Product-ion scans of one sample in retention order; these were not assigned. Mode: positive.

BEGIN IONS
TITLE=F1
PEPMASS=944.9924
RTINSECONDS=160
116.0346 72
150.9766 97
181.0664 100
275.0763 55
331.1363 65
439.4768 64
445.0786 62
446.1235 90
506.2497 65
513.8501 58
621.9960 55
675.3724 55
771.0632 59
793.8660 65
816.8079 52
817.9275 56
917.7357 54
945.0018 91
END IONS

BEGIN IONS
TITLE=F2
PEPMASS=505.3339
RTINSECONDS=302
97.0653 11
140.9326 11
165.0206 14
182.1568 11
231.1523 9
266.1885 11
268.9817 10
270.1076 11
289.9601 11
319.2005 9
338.1839 10
342.9749 9
375.1727 12
395.0148 9
397.8010 10
459.1407 9
474.0399 9
505.3357 100
END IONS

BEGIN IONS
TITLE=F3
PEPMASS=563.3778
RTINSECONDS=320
136.9376 13
142.0105 10
155.1102 12
174.0736 13
208.1079 10
209.1013 10
241.1649 17
252.0368 14
273.0259 11
311.0559 10
336.9526 12
344.1645 10
358.8363 10
446.9801 13
469.3421 17
481.2203 10
545.4443 11
563.3765 100
END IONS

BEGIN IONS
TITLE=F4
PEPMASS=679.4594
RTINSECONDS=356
96.0807 8
99.9873 9
109.1050 10
151.1158 11
153.0943 9
185.0810 9
220.0668 8
263.0291 10
277.1010 11
278.0813 8
363.6764 8
377.0461 11
393.0692 8
560.6748 10
585.0330 8
617.5668 9
641.3248 10
679.4599 100
END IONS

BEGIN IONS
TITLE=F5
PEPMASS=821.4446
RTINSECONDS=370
104.1077 15
201.1614 13
223.0641 17
277.2167 13
285.1564 16
337.2265 12
362.9147 15
392.6987 14
399.2372 12
401.3012 13
437.1935 100
437.2376 29
438.1911 45
477.3300 13
524.7487 13
549.0018 14
637.1130 12
664.3674 14
END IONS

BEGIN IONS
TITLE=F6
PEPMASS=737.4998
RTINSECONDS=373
155.0435 11
185.0117 11
187.0777 11
204.0815 13
321.1602 13
325.1696 13
368.6670 11
405.1253 11
437.1941 36
438.2109 14
440.2065 11
445.0871 13
453.1661 12
558.2863 11
675.1090 13
682.3853 12
716.0178 11
737.5027 100
END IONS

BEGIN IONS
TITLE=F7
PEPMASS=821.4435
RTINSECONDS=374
126.0489 10
157.1397 9
187.1458 9
227.1130 9
324.1132 11
339.0801 9
407.2403 35
427.2287 9
437.1921 100
438.1986 34
453.1524 11
500.2354 9
508.3095 10
547.6571 12
548.3737 12
598.7728 10
632.9510 10
687.5622 11
END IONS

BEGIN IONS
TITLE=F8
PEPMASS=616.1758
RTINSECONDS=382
87.1039 14
88.0414 8
113.0709 8
168.0989 11
255.9747 11
264.9151 8
369.4572 12
375.0760 9
463.7218 12
471.1698 10
475.2995 12
516.3029 9
557.1596 29
557.2249 12
557.3516 8
558.1631 25
614.1863 12
616.1716 100
END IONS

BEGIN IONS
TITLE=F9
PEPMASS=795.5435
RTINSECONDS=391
86.0975 14
107.0571 19
184.0503 14
184.0756 59
293.2082 14
297.1322 13
309.1936 14
343.1438 14
393.2621 14
458.2471 15
509.8113 16
536.0654 14
537.0231 15
630.1926 13
751.3740 13
777.4402 16
793.0593 16
795.5414 100
END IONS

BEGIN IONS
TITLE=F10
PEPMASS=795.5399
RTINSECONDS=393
120.0841 11
184.0753 22
233.1692 13
234.1781 12
278.1740 13
286.1408 14
337.2666 13
364.8486 11
423.2971 13
457.0683 13
525.8922 11
532.7523 14
583.3128 16
606.5753 12
636.4308 11
731.9938 13
733.3713 15
795.5432 100
END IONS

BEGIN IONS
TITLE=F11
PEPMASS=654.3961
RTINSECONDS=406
84.9285 6
99.0395 7
184.0739 100
185.0746 10
269.0598 6
312.2599 6
362.1012 6
449.2570 6
537.2676 7
544.9991 6
567.1608 6
610.3856 6
616.1724 14
617.1669 14
618.3671 14
619.3935 6
652.4055 7
654.3938 6
END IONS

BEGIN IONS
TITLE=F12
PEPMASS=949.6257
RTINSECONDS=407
103.0416 6
104.1071 18
184.0759 8
343.0264 5
368.2131 6
413.9958 6
459.2501 6
478.3275 8
478.7778 5
496.3390 100
497.3392 31
518.3181 15
519.3226 5
588.3364 6
693.4542 5
849.0829 5
889.4319 5
936.5905 5
END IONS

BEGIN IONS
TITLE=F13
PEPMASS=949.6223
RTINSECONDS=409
95.0876 26
104.1047 32
119.0843 18
129.1001 17
160.0837 19
184.0718 36
363.3242 20
442.2192 17
459.2492 29
482.7309 20
496.3362 100
497.3321 37
498.3482 28
515.3283 17
518.3243 38
519.3220 23
519.3942 22
544.3499 18
END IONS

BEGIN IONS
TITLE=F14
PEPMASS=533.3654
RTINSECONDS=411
104.1076 14
109.1009 16
118.0021 11
123.0385 11
176.9918 10
185.0982 12
269.1771 10
271.9007 9
290.0750 12
312.0912 11
337.2740 10
347.2620 10
352.0719 11
360.7746 10
365.1411 10
387.1251 11
484.2167 10
533.3626 100
END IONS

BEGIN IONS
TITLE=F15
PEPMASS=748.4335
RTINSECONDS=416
86.1031 11
124.9998 10
184.0734 100
185.0777 10
340.2869 9
379.2223 9
390.2407 18
393.1852 12
443.2689 10
469.1185 9
475.1569 10
520.3185 9
581.5189 10
668.3496 10
712.4271 11
730.4382 13
732.4352 13
746.4368 16
END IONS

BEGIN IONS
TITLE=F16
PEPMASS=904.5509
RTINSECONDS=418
163.0805 15
184.0717 100
210.1146 17
213.8713 14
275.1654 16
311.2491 15
329.2365 14
408.1037 13
518.1716 14
544.3341 17
560.2892 15
606.2673 19
650.4488 16
713.4247 16
884.5274 18
887.5491 31
902.5320 17
904.5498 24
END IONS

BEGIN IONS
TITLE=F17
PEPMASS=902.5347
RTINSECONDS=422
57.9030 9
64.0829 10
104.1056 9
167.0492 9
183.8159 9
184.0728 100
340.1607 9
371.1561 9
506.3125 11
533.0189 8
777.0420 9
866.5295 9
884.5610 12
885.5273 11
886.5514 9
899.6519 9
900.5008 11
902.5380 23
END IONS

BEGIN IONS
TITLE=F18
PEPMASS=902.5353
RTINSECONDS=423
95.0857 13
104.1097 14
156.0153 13
175.0745 12
184.0741 100
185.0772 31
217.1249 13
256.1531 13
445.1543 15
660.2803 13
694.4019 12
716.3318 12
717.1833 12
806.3488 13
881.1046 13
884.5159 13
900.5164 15
902.5322 37
END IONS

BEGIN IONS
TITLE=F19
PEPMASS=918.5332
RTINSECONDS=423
124.9977 19
135.1155 19
184.0732 100
308.2962 18
352.6729 18
385.0668 16
387.0978 17
473.1486 20
570.2565 19
574.3033 16
586.2695 25
650.3879 17
700.5178 19
721.7528 16
880.1721 17
880.5009 19
916.5238 25
918.5429 22
END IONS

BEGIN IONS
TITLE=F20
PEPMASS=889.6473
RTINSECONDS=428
104.1073 11
117.0896 28
175.1295 12
184.0736 100
185.0790 11
199.0947 10
313.2830 10
339.2917 11
382.2518 11
602.4362 13
616.3477 14
648.1290 10
665.2957 11
714.8909 10
794.3370 10
839.8755 12
870.5443 19
886.5329 26
END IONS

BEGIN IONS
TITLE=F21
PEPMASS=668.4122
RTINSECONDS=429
86.1013 13
129.0639 14
166.0845 17
184.0726 100
185.0778 12
187.0805 11
244.0539 11
341.2173 11
349.2337 27
371.2249 11
423.6737 12
437.3251 12
475.3538 11
488.3285 13
529.3353 14
570.2563 12
613.3195 13
666.4804 12
END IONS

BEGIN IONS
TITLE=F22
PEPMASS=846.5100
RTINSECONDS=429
86.1013 18
97.0633 13
104.1122 14
184.0743 100
186.0758 22
191.1096 13
311.1403 15
313.2737 13
337.2704 13
342.3051 17
352.2548 13
516.1553 12
592.2432 12
687.3846 12
791.0515 12
844.4918 15
844.5310 17
846.5101 37
END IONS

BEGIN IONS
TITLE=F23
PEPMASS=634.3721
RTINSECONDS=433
86.1086 8
124.9998 11
155.0040 9
184.0740 100
186.0784 8
242.2854 10
269.0727 10
279.2725 10
305.3225 8
317.2321 10
349.2371 11
350.2355 10
363.1912 9
465.2728 9
475.3257 9
493.3452 22
495.3465 9
497.3615 9
END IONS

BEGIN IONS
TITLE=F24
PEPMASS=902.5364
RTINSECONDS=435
106.9343 10
163.0424 8
166.0333 11
181.0852 10
184.0734 100
184.1961 9
185.0712 9
192.0506 10
355.2721 9
379.1064 9
430.3281 9
479.2824 9
600.3205 11
601.9093 8
617.1868 8
868.5223 10
900.5188 20
902.5338 28
END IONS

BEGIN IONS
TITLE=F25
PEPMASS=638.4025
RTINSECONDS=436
105.0733 13
108.0838 12
139.0790 13
174.0737 13
184.0738 100
185.0738 16
207.1056 14
224.0389 12
251.2422 13
261.0180 13
317.1295 16
328.7639 13
349.2393 15
454.3313 12
477.1882 13
517.1808 13
553.3748 13
591.3436 15
END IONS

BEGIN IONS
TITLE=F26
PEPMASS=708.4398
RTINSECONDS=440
150.0619 8
177.0233 8
184.0732 100
185.0747 14
186.0838 8
221.2448 8
247.2377 8
294.0733 8
314.2755 7
342.3047 10
349.2331 8
421.2096 8
529.3575 10
543.3246 8
650.2047 7
653.3434 9
658.4045 18
708.4446 11
END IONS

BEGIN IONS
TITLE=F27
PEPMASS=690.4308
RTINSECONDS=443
104.1118 9
105.0774 12
124.9990 9
145.1021 10
184.0724 100
209.1130 10
234.1052 11
253.0226 9
253.1397 12
277.0845 10
341.3092 16
349.2399 15
365.2084 11
501.3456 14
504.3418 13
554.2123 9
600.3155 9
673.4384 9
END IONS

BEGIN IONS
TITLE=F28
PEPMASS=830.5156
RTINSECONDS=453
86.0940 6
91.0541 6
119.8687 6
171.0084 7
184.0737 100
185.0745 11
201.1334 6
238.0820 6
365.2288 6
393.3060 7
406.7236 6
675.5279 6
694.1298 6
716.4555 6
796.5405 6
810.4815 8
813.5092 8
830.5099 6
END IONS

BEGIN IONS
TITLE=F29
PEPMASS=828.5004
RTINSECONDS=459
46.0194 8
107.0490 9
121.1028 8
129.0664 10
180.0384 8
184.0740 100
241.1933 8
285.2276 9
288.9121 9
303.1596 9
369.1449 8
411.2084 9
485.1585 9
496.3331 9
569.3842 9
811.5208 8
825.9688 9
826.4242 10
END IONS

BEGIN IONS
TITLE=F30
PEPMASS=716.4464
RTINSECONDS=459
124.1193 10
125.0245 10
142.9648 10
184.0732 100
185.0776 19
188.1072 11
193.1627 9
345.2357 15
349.1990 11
395.3156 9
439.3406 14
440.3455 10
465.2160 10
477.3617 12
478.3286 9
478.3642 15
698.4501 10
716.4479 25
END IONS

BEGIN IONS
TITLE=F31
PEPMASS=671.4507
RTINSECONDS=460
111.1159 6
147.1157 6
184.0741 28
195.0677 6
206.0886 6
251.0219 5
289.1923 5
308.2754 6
316.1465 6
341.3028 5
347.2182 100
348.2240 41
348.2972 6
349.2294 13
375.2408 5
531.0474 6
595.2999 5
609.3255 6
END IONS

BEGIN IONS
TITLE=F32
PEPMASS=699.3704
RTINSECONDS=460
184.0715 31
185.0767 6
267.1818 6
277.1045 6
347.2164 23
355.1373 7
375.2440 8
375.3229 10
388.1194 6
439.3402 100
439.6980 8
440.3439 35
441.3500 7
463.3463 12
463.4100 8
580.4220 8
684.3707 6
696.4674 7
END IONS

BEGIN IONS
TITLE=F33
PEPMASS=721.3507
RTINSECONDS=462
50.9622 19
80.9747 25
125.0087 21
184.0730 100
203.0547 22
275.1321 17
281.7928 19
283.0165 53
347.2127 25
363.1456 20
440.3438 18
461.3188 21
462.3329 21
479.3321 18
534.3592 22
718.4485 17
719.4646 23
721.3585 37
END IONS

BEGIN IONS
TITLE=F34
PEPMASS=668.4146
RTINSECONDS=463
81.0713 8
137.0602 28
143.0691 10
151.0767 10
177.0076 10
184.0742 29
185.0784 14
196.0378 8
273.1936 10
335.7971 10
341.3098 18
347.2171 36
354.3059 8
477.3571 100
478.3607 34
479.3591 16
483.3682 12
582.3531 9
END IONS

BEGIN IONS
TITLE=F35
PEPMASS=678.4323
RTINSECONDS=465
168.0425 11
176.9840 12
179.1379 12
184.0742 100
185.0767 17
219.0979 12
318.1396 10
341.3084 18
351.2422 10
363.3054 11
374.0879 10
378.3442 11
393.3022 13
397.1631 11
497.3228 10
617.3551 10
623.3309 14
678.4346 13
END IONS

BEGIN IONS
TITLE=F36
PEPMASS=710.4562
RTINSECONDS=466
111.1139 6
113.1303 6
139.0769 6
161.1344 6
184.0736 100
185.0813 10
186.0761 7
295.9861 6
302.1601 6
351.2598 6
406.1347 7
423.8011 6
488.2676 7
552.3380 6
577.3090 6
652.3232 6
660.4193 14
707.4882 10
END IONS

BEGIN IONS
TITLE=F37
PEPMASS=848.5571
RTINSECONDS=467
104.1101 7
130.8702 7
184.0741 100
185.0774 19
253.1430 7
289.1486 7
313.2797 10
339.2864 8
339.3220 7
341.2985 11
383.3116 8
421.2636 7
453.3411 9
640.3847 7
663.4671 8
672.4165 9
690.1400 7
848.5564 10
END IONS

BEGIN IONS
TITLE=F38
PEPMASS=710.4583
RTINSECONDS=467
86.0977 8
98.9862 9
106.0456 7
108.0550 7
123.0783 9
184.0743 100
185.0726 19
321.2443 7
327.1444 7
341.3004 8
453.3724 7
477.3616 9
623.2764 7
660.4266 13
662.4205 8
706.4919 8
707.5010 11
708.4925 13
END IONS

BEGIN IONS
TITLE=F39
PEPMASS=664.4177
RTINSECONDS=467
176.0728 7
184.0729 100
185.0769 11
244.1225 8
273.0921 7
344.1393 7
464.3350 7
475.4434 9
477.3601 23
479.3349 13
482.3469 7
503.3814 9
524.3670 7
603.3660 8
662.3921 9
662.4465 7
662.5021 7
664.4254 8
END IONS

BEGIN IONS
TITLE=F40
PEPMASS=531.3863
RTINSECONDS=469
109.1009 10
119.0865 9
138.0356 10
142.8838 11
196.1243 9
198.0862 12
199.0078 13
206.0686 8
207.0572 9
229.1048 12
249.0198 9
266.1074 14
273.9731 9
282.9757 9
380.1948 10
453.3578 8
501.2665 8
531.3859 100
END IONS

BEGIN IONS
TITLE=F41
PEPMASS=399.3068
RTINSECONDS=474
115.0410 10
116.0218 11
119.0821 10
121.0993 11
124.9999 10
135.1224 10
146.9854 10
177.9557 10
184.0756 10
188.0797 11
209.1303 9
225.0399 10
247.1817 12
265.0674 13
271.2325 14
283.2632 11
296.2890 11
399.3074 100
END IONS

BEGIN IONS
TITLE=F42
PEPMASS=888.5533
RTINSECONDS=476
107.0571 13
141.0719 11
177.2141 12
181.0291 11
184.0719 100
185.0747 20
341.3015 17
450.0075 14
450.6783 12
463.0036 12
464.3048 19
603.3148 12
646.4753 11
672.3903 18
831.4496 17
850.5264 21
884.5338 12
886.5493 27
END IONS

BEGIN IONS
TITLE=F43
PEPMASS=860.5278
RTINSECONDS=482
157.0600 7
159.0818 7
183.8052 7
184.0746 100
187.1132 7
194.0919 7
199.1508 8
347.1956 7
498.2758 7
544.3779 7
670.5360 7
797.5002 7
803.4469 7
806.3718 7
826.5181 8
857.5519 10
858.5704 12
860.5219 17
END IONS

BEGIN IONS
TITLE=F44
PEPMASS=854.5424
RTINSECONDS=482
105.0714 10
184.0745 100
184.1072 12
184.9848 10
185.0741 13
227.1023 10
234.1205 9
334.1929 9
341.3044 16
369.1827 11
551.1750 10
670.4999 9
736.5571 9
795.4644 9
850.5302 11
851.5349 41
852.5408 9
854.5438 18
END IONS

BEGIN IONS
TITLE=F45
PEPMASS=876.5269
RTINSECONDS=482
152.0803 10
153.1706 11
184.0731 100
185.0743 13
186.0760 10
224.0957 10
310.1735 9
339.2961 9
341.3226 10
352.2140 9
481.2909 10
501.1820 10
689.5496 9
725.0680 9
817.4659 12
854.5435 12
874.5400 10
876.5236 10
END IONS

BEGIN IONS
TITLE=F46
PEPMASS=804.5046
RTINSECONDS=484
109.0677 15
142.9480 12
152.1170 13
184.0208 15
184.0733 100
184.1152 13
185.0809 28
282.2773 13
313.2703 16
314.2703 20
314.2916 13
332.1501 13
360.2729 13
467.3406 13
477.3131 14
479.3391 13
535.3529 13
650.4408 19
END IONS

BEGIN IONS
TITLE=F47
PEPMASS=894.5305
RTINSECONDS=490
86.0977 11
173.0343 10
175.1378 10
184.0745 100
185.0764 10
217.1252 10
341.3061 23
342.3029 13
491.2062 11
525.3600 10
538.3953 14
561.4102 10
599.4545 10
831.4278 11
835.4592 11
840.5044 10
890.4587 12
892.5864 17
END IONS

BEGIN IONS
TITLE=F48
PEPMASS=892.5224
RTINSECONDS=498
87.0465 58
157.1222 23
164.0058 19
183.9426 19
184.0725 100
185.0767 33
305.1700 19
325.1805 20
341.3012 28
342.3033 19
439.2396 21
656.4042 20
681.0050 19
837.5170 23
854.5416 20
888.5158 21
890.5604 20
892.5205 32
END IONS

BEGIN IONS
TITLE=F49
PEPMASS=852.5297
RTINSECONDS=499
93.0728 10
133.0783 8
184.0722 100
207.9906 11
280.1737 7
297.1737 7
330.1786 7
333.1144 7
341.3032 12
353.3153 7
362.8885 7
439.3414 8
604.4333 8
718.9254 7
795.4713 7
808.0024 10
838.5629 8
852.5341 19
END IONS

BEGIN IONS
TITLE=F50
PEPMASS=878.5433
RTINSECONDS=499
173.0865 14
184.0736 100
185.0785 19
197.7925 11
207.1143 12
213.0871 10
267.1526 11
516.3768 10
529.3857 12
545.4078 17
575.2136 12
655.4963 15
673.4871 14
675.5071 13
821.4868 15
828.5421 14
875.5774 11
876.5196 17
END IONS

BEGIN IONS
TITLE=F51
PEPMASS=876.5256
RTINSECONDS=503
124.9956 13
175.0933 9
184.0728 100
185.0736 19
195.1680 8
249.0451 8
282.0338 9
313.1808 9
341.3058 21
657.5106 12
671.5052 12
689.6494 9
691.5248 10
696.4839 12
839.5540 10
856.5771 9
873.5695 12
876.5175 12
END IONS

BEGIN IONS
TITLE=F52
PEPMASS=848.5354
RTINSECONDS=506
125.0621 15
184.0741 100
213.0929 13
257.1467 13
290.1836 13
340.3257 14
341.3034 27
341.3569 15
342.3070 21
389.2284 18
452.3382 22
669.4764 18
671.4968 14
793.4541 14
811.5278 14
845.0530 13
845.5319 19
846.5417 22
END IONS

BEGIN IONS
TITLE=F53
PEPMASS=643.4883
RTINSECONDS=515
145.1046 5
151.1013 7
152.9395 6
184.0733 14
221.1417 8
227.2431 5
249.1641 6
287.1811 6
303.1316 6
307.1457 6
331.1221 6
333.1291 8
333.2385 100
334.2404 23
431.3062 5
478.3517 7
494.3256 6
641.4109 6
END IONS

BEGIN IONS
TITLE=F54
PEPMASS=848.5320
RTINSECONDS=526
184.0737 100
212.1540 14
341.3016 17
341.3499 15
342.3069 10
421.2146 17
464.3137 11
575.0043 11
667.4412 11
669.4542 11
670.4591 11
791.4566 15
791.5469 10
793.4616 11
794.4160 10
817.5477 11
830.5595 11
848.5430 10
END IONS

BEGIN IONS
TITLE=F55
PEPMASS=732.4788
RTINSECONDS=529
91.0550 15
133.0940 13
151.1087 15
155.1774 13
184.0730 100
200.1874 12
201.1589 15
245.0677 15
257.2585 13
283.2888 14
292.1614 15
313.2729 26
319.2150 14
335.2224 20
425.1854 12
545.4054 20
573.4550 24
575.4548 20
END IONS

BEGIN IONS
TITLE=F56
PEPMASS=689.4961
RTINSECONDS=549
173.0263 12
181.0425 12
184.0731 54
269.1740 13
298.7521 12
313.1880 13
327.2270 14
334.2110 12
335.2205 16
336.2225 14
353.2319 21
368.2475 13
383.3447 13
391.2415 15
685.4626 18
686.4632 64
687.4673 33
689.4965 100
END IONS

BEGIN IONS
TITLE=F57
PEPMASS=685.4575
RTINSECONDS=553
79.0668 14
101.0996 20
111.0509 16
133.0875 13
184.0706 18
186.1301 15
317.2005 14
341.3044 15
371.2441 13
407.2809 14
416.2476 14
483.3906 14
500.3321 13
552.2907 15
552.3468 13
667.0452 13
683.5306 16
685.4614 100
END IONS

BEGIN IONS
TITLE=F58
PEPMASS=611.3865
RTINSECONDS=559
87.0464 100
101.0595 56
133.0828 65
175.1348 53
177.1107 49
227.1320 51
257.2293 59
261.1643 55
269.2716 57
278.0712 77
339.2884 49
342.1614 57
457.2850 49
469.2604 53
595.4652 49
608.6136 49
609.3435 60
611.3937 88
END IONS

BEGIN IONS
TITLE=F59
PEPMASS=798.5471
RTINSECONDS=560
104.1149 11
131.0839 11
149.1309 10
184.0733 100
185.0848 7
195.0123 6
264.1459 8
359.1795 7
371.1216 7
379.4161 7
409.2611 9
438.1987 7
481.3605 7
638.4791 9
639.4935 16
655.4842 8
781.5617 9
784.5711 11
END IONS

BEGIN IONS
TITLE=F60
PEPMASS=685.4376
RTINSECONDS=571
86.0664 6
89.0592 6
122.0617 6
136.1227 6
153.0945 5
173.1181 5
176.1073 5
177.1111 5
184.0745 9
200.8602 5
245.0988 5
304.9690 5
319.2722 4
338.2318 5
439.2151 5
654.3796 5
682.3912 5
685.4355 100
END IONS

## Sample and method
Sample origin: Mus musculus
Acquired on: maXis
Extract: ethanol-water (9:1)
Health: healthy
Sex: female
Method: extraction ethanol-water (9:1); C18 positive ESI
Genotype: specific pathogen free
Data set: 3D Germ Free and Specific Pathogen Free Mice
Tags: mouse
MassIVE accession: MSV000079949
